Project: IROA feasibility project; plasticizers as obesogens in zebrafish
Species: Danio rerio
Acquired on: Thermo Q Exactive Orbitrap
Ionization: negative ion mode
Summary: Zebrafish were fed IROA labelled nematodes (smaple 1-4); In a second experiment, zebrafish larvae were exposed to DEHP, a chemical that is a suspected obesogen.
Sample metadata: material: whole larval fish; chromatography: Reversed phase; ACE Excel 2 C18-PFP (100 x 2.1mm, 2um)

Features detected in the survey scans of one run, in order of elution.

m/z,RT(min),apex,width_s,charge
98.995,9.99,2.8e4,1,-
206.354,10.00,1.5e5,3,-
280.608,10.00,8.2e4,3,-
205.733,10.00,7.3e4,3,-
364.163,10.00,4.5e4,1,-
155.071,10.00,3.5e4,2,-
651.216,10.00,9.3e4,3,1
92.007,10.00,1.1e5,5,-
599.201,10.00,1.0e5,2,-
400.078,10.00,8.0e4,2,-
206.359,10.00,7.1e4,3,-
426.049,10.00,2.5e4,3,-
326.125,10.01,9.4e4,2,-
98.995,10.01,4.9e4,2,-
245.056,10.01,2.5e4,2,-
320.133,10.01,2.2e4,4,-
254.114,10.01,7.3e4,1,-
134.061,10.01,3.1e4,2,-
645.198,10.02,1.6e5,2,1
88.988,10.02,1.1e5,2,-
364.080,10.02,2.6e4,4,-
319.130,10.02,1.4e5,4,-
365.097,10.02,1.4e5,3,-
162.839,10.02,5.4e4,3,-
100.003,10.02,5.3e4,2,-
376.105,10.03,5.3e4,3,-
405.991,10.03,2.3e4,1,-
102.956,10.03,6.4e4,1,-
713.188,10.03,3.6e4,1,-
605.207,10.03,2.7e4,1,-
478.064,10.03,7.3e4,4,1
228.994,10.03,3.1e4,7,-
406.066,10.04,2.6e4,2,-
400.048,10.04,2.6e4,1,-
114.019,10.04,2.6e4,4,-
155.071,10.04,2.4e4,3,-
173.118,10.04,6.1e4,3,-
484.082,10.04,4.1e4,2,-
444.159,10.04,2.6e4,1,-
92.007,10.04,9.2e4,4,-
171.103,10.04,8.6e4,3,1
112.999,10.04,6.8e4,13,-
211.097,10.04,3.3e4,3,-
83.024,10.05,1.1e5,20,-
209.036,10.05,4.7e4,5,-
85.004,10.05,1.4e5,12,-
243.160,10.05,3.7e4,2,1
198.936,10.05,2.4e4,34,-
226.027,10.05,2.3e4,4,-
260.113,10.06,5.5e4,2,1
158.979,10.06,9.1e4,83,-
186.041,10.06,5.9e4,2,-
146.961,10.07,1.1e5,51,-
347.243,10.07,7.3e4,2,1
92.025,10.07,7.0e4,16,-
112.989,10.07,5.4e4,2,-
215.128,10.07,2.2e4,2,-
304.914,10.08,4.6e4,50,-
269.139,10.08,2.0e4,2,-
175.959,10.08,7.9e4,51,-
361.140,10.09,1.3e5,3,1
89.024,10.09,3.1e4,51,-
88.003,10.09,2.3e4,51,-
249.022,10.09,2.0e4,3,-
88.988,10.13,5.0e4,4,-
127.015,10.13,2.5e4,50,-
325.129,10.13,2.8e4,2,1
143.035,10.14,5.6e4,3,1
186.041,10.14,4.8e4,2,-
260.113,10.14,3.2e4,3,1
257.139,10.15,3.6e4,2,1
164.927,10.15,1.4e5,50,-
92.007,10.15,8.6e4,5,-
231.932,10.15,2.0e4,50,-
251.096,10.16,4.8e4,2,1
170.944,10.17,2.6e4,49,-
93.008,10.19,3.9e4,23,-
190.928,10.20,1.2e5,83,-
112.989,10.20,6.0e4,4,-
269.139,10.20,2.3e4,2,-
85.004,10.20,1.4e5,11,-
112.979,10.22,2.0e4,2,-
187.097,10.23,2.4e4,5,-
215.128,10.24,1.4e5,2,1
176.960,10.24,3.2e4,50,-
88.988,10.24,5.6e4,11,-
239.093,10.24,3.5e4,3,-
347.243,10.25,6.9e4,2,1
181.087,10.25,2.3e4,5,-
166.924,10.26,4.6e4,50,-
271.154,10.26,2.5e4,4,1
83.024,10.27,8.9e4,9,-
164.957,10.27,5.8e4,51,-
87.008,10.27,3.6e4,80,-
155.071,10.27,3.3e4,6,-
213.114,10.28,3.2e4,3,1
113.989,10.28,8.9e4,174,-
197.028,10.29,1.2e5,9,1
85.004,10.30,1.2e5,1,-
310.930,10.30,7.1e4,49,-
